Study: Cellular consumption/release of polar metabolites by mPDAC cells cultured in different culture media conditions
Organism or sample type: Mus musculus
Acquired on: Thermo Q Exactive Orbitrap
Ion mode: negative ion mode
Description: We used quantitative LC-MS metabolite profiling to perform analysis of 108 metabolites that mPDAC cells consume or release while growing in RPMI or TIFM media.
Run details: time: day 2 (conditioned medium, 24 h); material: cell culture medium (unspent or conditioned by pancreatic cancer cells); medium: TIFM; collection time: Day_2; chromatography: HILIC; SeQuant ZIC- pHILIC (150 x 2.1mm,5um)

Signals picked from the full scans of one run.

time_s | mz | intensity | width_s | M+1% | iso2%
490 | 478.238 | 4.4e5 | 12 | - | -
491 | 192.056 | 3.8e6 | 18 | - | -
491 | 319.152 | 9.2e5 | 14 | - | -
491 | 337.155 | 7.9e5 | 13 | 12 | -
491 | 199.086 | 4.6e5 | 14 | - | -
491 | 138.069 | 3.8e5 | 14 | - | -
491 | 105.039 | 3.6e5 | 12 | - | -
491 | 96.978 | 3.2e5 | 42 | - | -
491 | 399.130 | 2.7e5 | 20 | - | -
492 | 180.068 | 2.1e6 | 14 | 13 | -
492 | 219.075 | 1.4e6 | 20 | - | -
492 | 182.076 | 1.2e6 | 18 | - | -
492 | 194.053 | 1.1e6 | 19 | - | -
492 | 105.020 | 1.1e6 | 6 | - | -
492 | 156.087 | 6.6e5 | 9 | - | -
492 | 96.971 | 5.2e5 | 32 | - | -
492 | 156.060 | 2.9e5 | 11 | - | -
494 | 259.057 | 5.1e5 | 19 | - | -
494 | 156.097 | 2.9e5 | 14 | - | -
495 | 270.093 | 3.6e6 | 12 | 3 | 2
495 | 269.096 | 9.1e5 | 12 | - | -
495 | 216.046 | 3.0e5 | 26 | - | -
496 | 262.107 | 3.5e5 | 13 | - | -
497 | 105.020 | 1.3e6 | 8 | - | -
501 | 337.036 | 2.9e5 | 17 | - | -
502 | 170.998 | 4.2e5 | 81 | - | -
502 | 96.978 | 3.4e5 | 44 | - | -
503 | 338.032 | 1.1e6 | 17 | 11 | 7
507 | 84.010 | 2.7e6 | 15 | - | -
508 | 222.100 | 6.5e5 | 12 | 9 | -
508 | 100.986 | 4.8e5 | 47 | - | -
509 | 76.971 | 3.2e5 | 19 | - | -
510 | 172.959 | 6.3e6 | 31 | - | -
510 | 173.959 | 6.1e5 | 31 | - | -
515 | 194.908 | 1.4e6 | 35 | - | -
516 | 182.086 | 5.7e6 | 12 | - | -
516 | 96.971 | 4.8e5 | 8 | - | -
518 | 94.981 | 1.1e7 | 17 | - | -
518 | 154.949 | 4.5e5 | 30 | - | -
520 | 135.031 | 8.0e5 | 12 | 4 | 2
520 | 139.044 | 4.9e5 | 11 | - | -
520 | 174.956 | 3.9e5 | 31 | - | -
520 | 343.024 | 2.8e5 | 13 | 13 | 10
521 | 169.057 | 4.7e5 | 12 | - | -
522 | 232.927 | 8.8e5 | 30 | - | -
522 | 76.971 | 3.2e5 | 23 | - | -
523 | 297.088 | 6.0e5 | 12 | - | -
524 | 235.956 | 5.2e5 | 29 | - | -
524 | 310.905 | 3.5e5 | 25 | - | -
524 | 272.885 | 2.8e5 | 31 | - | -
526 | 104.000 | 1.6e6 | 19 | - | -
526 | 100.986 | 5.0e5 | 19 | - | -
527 | 78.919 | 3.8e5 | 5 | - | -
528 | 167.022 | 1.1e6 | 10 | 5 | -
528 | 80.917 | 9.5e5 | 5 | - | -
530 | 78.919 | 1.1e6 | 5 | - | -
532 | 332.862 | 7.1e5 | 12 | 14 | 10
533 | 96.970 | 5.4e6 | 4 | - | -
533 | 254.884 | 4.0e6 | 13 | - | -
533 | 142.918 | 8.4e5 | 11 | - | -
533 | 140.920 | 7.6e5 | 11 | - | -
533 | 330.864 | 6.3e5 | 12 | 15 | -
533 | 253.886 | 3.5e5 | 12 | - | -
534 | 252.886 | 3.8e6 | 13 | - | -
534 | 80.917 | 1.3e6 | 10 | - | -
534 | 255.884 | 3.9e5 | 12 | 12 | -
535 | 84.010 | 2.8e6 | 30 | - | -
539 | 98.968 | 2.0e7 | 5 | - | -
539 | 268.903 | 3.3e5 | 11 | - | -
539 | 236.965 | 3.2e5 | 11 | - | -
539 | 238.963 | 2.8e5 | 11 | - | -
540 | 286.914 | 2.8e6 | 23 | - | -
541 | 208.936 | 2.5e7 | 23 | 0 | 41
541 | 209.936 | 2.3e6 | 23 | 9 | 35
541 | 288.911 | 1.3e6 | 23 | - | -
541 | 192.056 | 5.4e5 | 17 | - | -
541 | 217.050 | 4.6e5 | 12 | 9 | 36
542 | 157.038 | 1.0e7 | 11 | 4 | 1
542 | 193.015 | 2.7e6 | 11 | 6 | 34
542 | 245.045 | 1.5e6 | 19 | 10 | 34
544 | 96.970 | 1.3e8 | 7 | - | -
544 | 287.914 | 4.2e5 | 23 | - | -
546 | 312.911 | 1.3e6 | 13 | 27 | 42
546 | 96.979 | 4.7e5 | 7 | - | -
546 | 198.956 | 3.2e5 | 17 | - | -
547 | 330.922 | 1.8e6 | 12 | 23 | 50
547 | 128.036 | 1.6e6 | 15 | - | -
547 | 96.974 | 1.2e6 | 11 | - | -
547 | 96.967 | 9.4e5 | 11 | - | -
547 | 133.053 | 8.0e5 | 15 | - | -
547 | 96.980 | 6.7e5 | 10 | - | -
547 | 130.890 | 6.3e5 | 11 | 10 | 40
547 | 128.893 | 5.4e5 | 11 | 13 | -
547 | 329.925 | 5.2e5 | 11 | - | -
547 | 94.926 | 5.1e5 | 14 | - | -
547 | 72.944 | 4.6e5 | 10 | - | -
547 | 252.944 | 3.9e5 | 8 | - | -
547 | 96.960 | 3.7e5 | 10 | - | -
548 | 92.929 | 7.4e5 | 12 | - | -
548 | 117.020 | 3.6e5 | 13 | - | -
548 | 258.923 | 2.7e5 | 13 | - | -
550 | 96.970 | 1.6e8 | 7 | 1 | 37
550 | 311.914 | 3.5e5 | 12 | - | -
550 | 100.972 | 3.0e5 | 15 | - | -
551 | 132.869 | 3.4e5 | 27 | - | -
552 | 212.930 | 5.4e5 | 23 | - | -
552 | 96.975 | 4.8e5 | 8 | - | -
553 | 98.968 | 5.0e7 | 7 | - | -
553 | 84.010 | 3.1e6 | 13 | - | -
553 | 130.958 | 2.9e6 | 8 | - | -
553 | 134.896 | 1.3e6 | 23 | - | -
553 | 96.974 | 1.1e6 | 9 | - | -
553 | 132.955 | 1.0e6 | 11 | - | -
553 | 150.032 | 2.8e5 | 15 | - | -
554 | 197.810 | 6.8e5 | 24 | - | -
554 | 220.051 | 5.2e5 | 17 | - | -
554 | 195.813 | 4.6e5 | 24 | - | -
554 | 210.101 | 4.2e5 | 7 | - | -
554 | 136.893 | 3.8e5 | 23 | - | -
554 | 319.009 | 3.7e5 | 6 | - | -
554 | 199.807 | 3.3e5 | 23 | - | -
554 | 135.069 | 2.6e5 | 14 | - | -
556 | 215.035 | 3.3e7 | 17 | - | -
556 | 221.055 | 1.2e7 | 17 | - | -
556 | 217.032 | 1.1e7 | 17 | 7 | 1
556 | 223.052 | 4.0e6 | 17 | - | -
558 | 94.981 | 1.1e7 | 6 | - | -
558 | 104.000 | 1.3e6 | 11 | - | -
559 | 216.038 | 1.9e6 | 18 | - | -
560 | 96.971 | 4.1e7 | 9 | - | -
560 | 76.971 | 2.8e5 | 7 | - | -
561 | 94.981 | 1.2e7 | 5 | - | -
563 | 118.052 | 9.3e6 | 14 | 4 | 1
563 | 84.010 | 3.1e6 | 7 | - | -
563 | 122.065 | 5.1e5 | 13 | - | -
565 | 88.041 | 2.5e6 | 4 | - | -
565 | 298.117 | 9.1e5 | 13 | 13 | 3
565 | 205.037 | 3.7e5 | 14 | 10 | -
566 | 154.063 | 6.5e6 | 14 | 6 | 1
566 | 160.084 | 1.7e6 | 14 | - | -
567 | 88.041 | 9.1e6 | 4 | - | -
567 | 340.149 | 4.0e5 | 14 | - | -
567 | 299.159 | 2.9e5 | 12 | - | -
567 | 304.137 | 2.7e5 | 17 | - | -
569 | 94.981 | 1.2e7 | 9 | - | -
569 | 334.128 | 5.8e5 | 15 | 17 | -
570 | 84.010 | 2.9e6 | 5 | - | -
570 | 171.008 | 9.6e5 | 12 | 4 | -
571 | 318.099 | 1.9e6 | 13 | 10 | 2
571 | 129.020 | 4.6e5 | 13 | - | -
572 | 84.010 | 3.1e6 | 5 | - | -
573 | 130.063 | 2.0e7 | 14 | 4 | -
573 | 367.108 | 8.9e5 | 17 | 13 | 4
573 | 373.129 | 6.3e5 | 17 | 12 | -
574 | 310.128 | 6.0e5 | 17 | 14 | -
576 | 88.041 | 2.2e7 | 6 | 2 | -
576 | 96.971 | 1.2e7 | 18 | - | -
578 | 88.041 | 2.2e7 | 14 | 2 | -
578 | 89.025 | 1.3e6 | 24 | - | -
578 | 91.051 | 7.2e5 | 13 | - | -
579 | 94.981 | 1.2e7 | 5 | - | -
580 | 101.025 | 6.3e5 | 17 | 6 | -
580 | 92.035 | 5.5e5 | 25 | - | -
580 | 71.014 | 2.7e5 | 17 | - | -
581 | 179.058 | 2.7e6 | 17 | 6 | 2
581 | 89.025 | 1.6e6 | 7 | - | -
581 | 185.078 | 9.6e5 | 18 | - | -
581 | 161.047 | 7.6e5 | 20 | 6 | -
581 | 113.025 | 6.9e5 | 19 | 8 | -
581 | 242.054 | 6.7e5 | 26 | 8 | 3
581 | 119.036 | 5.7e5 | 20 | 6 | -
581 | 359.122 | 4.7e5 | 11 | 15 | -
581 | 143.036 | 4.0e5 | 28 | - | -
581 | 365.143 | 3.7e5 | 11 | 10 | -
583 | 208.936 | 1.0e6 | 11 | - | -
583 | 210.933 | 3.9e5 | 11 | - | -
583 | 118.042 | 3.1e5 | 24 | - | -
584 | 94.981 | 1.3e7 | 20 | - | -
585 | 167.067 | 8.7e5 | 14 | - | -
585 | 325.128 | 8.4e5 | 9 | 13 | 2
585 | 101.025 | 5.8e5 | 15 | - | -
585 | 330.145 | 3.8e5 | 9 | - | -
585 | 331.148 | 3.2e5 | 11 | - | -
585 | 76.971 | 3.1e5 | 22 | - | -
587 | 304.073 | 1.8e6 | 12 | 10 | 5
587 | 310.093 | 6.7e5 | 12 | - | -
589 | 76.971 | 3.3e5 | 8 | - | -
590 | 104.000 | 1.5e6 | 44 | - | -
590 | 271.006 | 2.9e5 | 27 | - | -
591 | 145.063 | 1.5e7 | 13 | 5 | 1
591 | 94.981 | 1.4e7 | 15 | - | -
591 | 150.080 | 6.4e6 | 13 | - | -
591 | 126.004 | 8.5e5 | 6 | 6 | 7
591 | 95.981 | 5.3e5 | 44 | - | -
591 | 96.978 | 3.5e5 | 33 | - | -
592 | 165.021 | 4.4e5 | 14 | 9 | -
592 | 270.079 | 4.0e5 | 11 | 10 | -
593 | 84.010 | 3.5e6 | 8 | - | -
594 | 79.958 | 5.1e5 | 12 | - | -
596 | 124.008 | 6.0e7 | 18 | 1 | 2
596 | 125.008 | 2.9e5 | 19 | - | -
597 | 249.024 | 2.1e6 | 14 | 4 | 8
598 | 127.012 | 1.4e7 | 18 | - | -
598 | 252.028 | 8.9e5 | 14 | 3 | 11
598 | 129.008 | 7.9e5 | 15 | - | -
598 | 95.981 | 5.6e5 | 13 | - | -
598 | 76.971 | 3.1e5 | 9 | - | -
599 | 98.968 | 1.2e6 | 19 | - | -
599 | 135.061 | 4.3e5 | 15 | - | -
600 | 131.047 | 2.6e6 | 14 | 4 | -
600 | 124.004 | 3.8e5 | 14 | - | -
603 | 84.010 | 3.1e6 | 7 | - | -
603 | 112.053 | 7.5e5 | 34 | - | -
605 | 167.067 | 9.2e5 | 13 | - | -
606 | 195.082 | 5.3e6 | 12 | - | -
606 | 188.058 | 3.5e6 | 12 | 7 | 1
607 | 84.010 | 3.2e6 | 5 | - | -
607 | 76.971 | 3.0e5 | 5 | - | -
609 | 297.975 | 3.1e6 | 15 | - | -
609 | 300.979 | 9.0e5 | 14 | - | -
609 | 298.974 | 3.3e5 | 15 | - | -
610 | 375.953 | 4.4e5 | 12 | 18 | 13
610 | 299.971 | 3.2e5 | 17 | - | -
611 | 235.955 | 4.6e5 | 14 | - | -
612 | 172.959 | 3.8e6 | 12 | - | -
612 | 76.032 | 8.9e5 | 4 | - | -
612 | 232.927 | 4.3e5 | 11 | - | -
612 | 173.959 | 3.6e5 | 13 | - | -
612 | 154.949 | 2.8e5 | 11 | - | -
612 | 194.908 | 2.7e5 | 18 | - | -
613 | 94.981 | 1.3e7 | 5 | - | -
613 | 104.000 | 1.4e6 | 14 | - | -
613 | 208.936 | 9.1e5 | 14 | - | -
615 | 74.025 | 3.5e6 | 4 | - | -
615 | 281.013 | 1.7e6 | 8 | - | -
615 | 95.981 | 5.8e5 | 54 | - | -
616 | 94.981 | 1.3e7 | 5 | - | -
616 | 278.003 | 1.1e6 | 8 | - | -
616 | 210.933 | 4.3e5 | 14 | - | -
616 | 76.971 | 3.5e5 | 11 | - | -
616 | 237.126 | 3.4e5 | 28 | - | -
617 | 104.036 | 5.2e6 | 8 | 2 | 3
617 | 84.010 | 3.2e6 | 21 | - | -
618 | 107.046 | 8.1e6 | 9 | - | -
618 | 320.014 | 1.2e6 | 8 | 9 | 7
618 | 325.031 | 5.6e5 | 9 | - | -
618 | 146.040 | 3.7e5 | 14 | - | -
619 | 94.981 | 1.4e7 | 13 | - | -
619 | 318.107 | 5.7e5 | 12 | - | -
621 | 74.025 | 8.7e6 | 11 | 2 | 1
621 | 76.032 | 8.6e6 | 8 | - | -
621 | 110.986 | 2.2e6 | 8 | - | -
621 | 188.964 | 3.4e5 | 9 | - | -
622 | 146.052 | 4.6e5 | 15 | - | -
622 | 258.040 | 4.2e5 | 8 | 9 | -
622 | 153.068 | 3.4e5 | 13 | - | -
622 | 78.960 | 3.3e5 | 12 | - | -
623 | 128.036 | 3.7e6 | 8 | 5 | -
623 | 298.118 | 3.6e5 | 11 | - | -
623 | 76.971 | 3.3e5 | 5 | - | -
623 | 182.060 | 2.8e5 | 11 | - | -
624 | 146.047 | 9.1e7 | 14 | 5 | 1
624 | 151.064 | 4.4e7 | 14 | - | -
624 | 174.042 | 2.2e7 | 12 | 6 | 1
624 | 133.053 | 1.5e6 | 18 | - | -
624 | 244.061 | 1.4e6 | 12 | 7 | -
624 | 150.060 | 1.4e6 | 14 | - | -
624 | 130.052 | 3.9e5 | 12 | - | -
624 | 180.992 | 3.6e5 | 12 | - | -
624 | 293.101 | 3.1e5 | 11 | - | -
624 | 147.044 | 3.0e5 | 13 | - | -
625 | 102.057 | 3.4e5 | 27 | - | -
625 | 168.029 | 3.0e5 | 14 | - | -
626 | 128.036 | 3.8e6 | 9 | 5 | -
626 | 194.050 | 2.8e6 | 12 | - | -
626 | 146.053 | 6.6e5 | 12 | - | -
628 | 180.110 | 4.5e5 | 12 | - | -
628 | 131.084 | 4.4e5 | 12 | - | -
628 | 300.051 | 3.9e5 | 24 | - | -
628 | 315.083 | 2.7e5 | 11 | - | -
629 | 174.090 | 1.6e6 | 13 | 8 | -
630 | 152.048 | 6.6e6 | 12 | - | -
632 | 136.045 | 3.7e7 | 5 | - | -
633 | 160.063 | 4.6e5 | 12 | 7 | -
636 | 104.000 | 1.3e6 | 17 | - | -
636 | 76.040 | 4.9e5 | 5 | - | -
636 | 76.971 | 2.8e5 | 20 | - | -
637 | 136.045 | 5.0e7 | 6 | 0 | 1
637 | 132.031 | 3.8e7 | 9 | 4 | 1
637 | 135.041 | 1.2e6 | 15 | - | -
637 | 291.065 | 3.2e5 | 11 | - | -
637 | 119.018 | 2.9e5 | 14 | - | -
637 | 115.005 | 2.7e5 | 18 | - | -
639 | 94.981 | 1.3e7 | 6 | - | -
639 | 132.026 | 2.8e5 | 17 | - | -
640 | 121.034 | 9.8e6 | 13 | - | -
640 | 76.040 | 1.2e6 | 9 | - | -
640 | 85.030 | 5.5e5 | 5 | - | -
640 | 120.030 | 3.6e5 | 12 | - | -
640 | 136.040 | 3.2e5 | 13 | - | -
640 | 136.040 | 2.8e5 | 8 | - | -
643 | 94.981 | 1.4e7 | 6 | - | -
643 | 84.010 | 3.2e6 | 7 | - | -
643 | 310.011 | 7.8e5 | 18 | - | -
643 | 305.998 | 5.3e5 | 18 | - | -
643 | 191.021 | 4.8e5 | 37 | - | -
644 | 85.030 | 8.1e5 | 5 | 4 | -
645 | 129.020 | 1.0e7 | 13 | 5 | 1
645 | 96.978 | 3.6e5 | 66 | - | -
648 | 147.031 | 1.2e7 | 5 | - | -
648 | 117.020 | 1.2e7 | 5 | - | -
648 | 181.046 | 9.0e6 | 11 | - | -
648 | 175.026 | 1.8e6 | 11 | 6 | 1
648 | 210.030 | 1.6e6 | 12 | 4 | -
648 | 90.019 | 5.9e5 | 7 | - | -
649 | 85.030 | 6.8e5 | 6 | - | -
649 | 100.986 | 4.5e5 | 99 | - | -
649 | 180.043 | 2.9e5 | 11 | - | -
650 | 94.981 | 1.3e7 | 9 | - | -
652 | 117.020 | 1.7e7 | 7 | 4 | 1
652 | 147.031 | 1.7e7 | 8 | 5 | 1
652 | 112.053 | 1.8e6 | 36 | 4 | -
652 | 73.030 | 4.0e5 | 8 | 4 | -
654 | 84.010 | 3.1e6 | 15 | - | -
654 | 76.971 | 2.9e5 | 11 | - | -
656 | 104.000 | 1.1e6 | 14 | - | -
658 | 94.981 | 1.3e7 | 17 | - | -
658 | 172.959 | 6.1e6 | 12 | - | -
658 | 173.959 | 6.1e5 | 11 | 13 | 3
658 | 154.949 | 4.3e5 | 12 | - | -
658 | 76.971 | 3.4e5 | 5 | - | -
659 | 232.927 | 6.1e5 | 11 | - | -
659 | 101.025 | 3.6e5 | 5 | - | -
659 | 208.936 | 3.4e5 | 13 | - | -
659 | 174.956 | 3.3e5 | 12 | - | -
661 | 235.955 | 3.8e5 | 19 | - | -
662 | 76.971 | 3.0e5 | 11 | - | -
664 | 145.015 | 2.5e7 | 6 | 5 | 1
665 | 150.032 | 5.2e6 | 10 | - | -
665 | 101.025 | 1.7e6 | 8 | 3 | -
665 | 239.018 | 6.8e5 | 11 | 7 | -
665 | 318.982 | 6.3e5 | 8 | - | -
665 | 247.033 | 5.4e5 | 10 | - | -
667 | 164.040 | 2.9e5 | 10 | 16 | -
668 | 229.014 | 1.2e6 | 8 | 6 | 1
669 | 140.013 | 7.7e6 | 12 | 2 | 1
669 | 84.010 | 2.9e6 | 24 | - | -
669 | 252.926 | 4.2e5 | 5 | - | -
669 | 242.993 | 2.9e5 | 6 | - | -
670 | 326.991 | 6.0e5 | 6 | 7 | -
671 | 96.970 | 2.1e7 | 5 | - | -
671 | 237.991 | 4.5e5 | 12 | - | -
671 | 334.882 | 3.3e5 | 30 | - | -
674 | 78.960 | 1.7e6 | 5 | - | -
675 | 196.896 | 2.8e5 | 16 | - | -
677 | 96.970 | 3.2e7 | 10 | - | -
677 | 194.948 | 1.4e7 | 12 | 0 | 1
677 | 292.926 | 7.0e6 | 12 | 1 | 2
677 | 176.937 | 2.7e6 | 11 | - | -
677 | 390.904 | 1.5e6 | 12 | - | -
677 | 488.881 | 4.0e5 | 11 | - | -
679 | 133.015 | 2.8e7 | 4 | 11 | -
679 | 137.029 | 4.4e6 | 4 | - | -
679 | 512.827 | 4.0e5 | 12 | - | -
679 | 610.806 | 3.4e5 | 12 | 8 | 8
682 | 228.085 | 3.1e5 | 12 | - | -
682 | 412.886 | 2.7e5 | 20 | - | -
683 | 133.010 | 1.3e6 | 10 | - | -
685 | 137.029 | 2.3e7 | 7 | - | -
685 | 230.993 | 2.2e6 | 14 | 5 | 2
685 | 235.006 | 3.0e5 | 14 | - | -
686 | 275.024 | 8.4e5 | 8 | 12 | -
687 | 133.015 | 1.6e8 | 8 | 4 | 1
687 | 115.005 | 5.5e6 | 12 | 4 | 1
687 | 136.025 | 6.1e5 | 13 | - | -
687 | 71.014 | 3.6e5 | 11 | - | -
687 | 279.037 | 2.7e5 | 8 | - | -
688 | 119.018 | 7.6e5 | 12 | - | -
689 | 259.024 | 6.6e5 | 19 | - | -
691 | 179.058 | 4.8e6 | 14 | 6 | 1
691 | 94.981 | 4.8e6 | 6 | - | -
692 | 133.022 | 6.2e5 | 13 | - | -
692 | 316.957 | 2.9e5 | 16 | - | -
693 | 321.066 | 3.2e5 | 11 | 12 | -
694 | 289.035 | 3.6e5 | 12 | 10 | -
695 | 277.035 | 4.5e5 | 12 | - | -
698 | 254.915 | 1.3e6 | 18 | - | -
699 | 314.883 | 4.7e5 | 17 | - | -
701 | 104.000 | 8.7e5 | 48 | - | -
704 | 94.981 | 5.3e6 | 5 | - | -
704 | 234.916 | 4.0e5 | 40 | - | -
705 | 312.894 | 3.6e5 | 19 | - | -
706 | 84.010 | 2.4e6 | 11 | - | -
706 | 174.948 | 1.9e6 | 23 | - | -
706 | 330.904 | 7.7e5 | 38 | 15 | -
706 | 348.915 | 6.9e5 | 38 | 17 | -
706 | 314.968 | 4.0e5 | 27 | 10 | -
706 | 270.937 | 3.3e5 | 39 | - | -
708 | 252.926 | 1.7e6 | 39 | - | -
708 | 133.053 | 5.7e5 | 68 | - | -
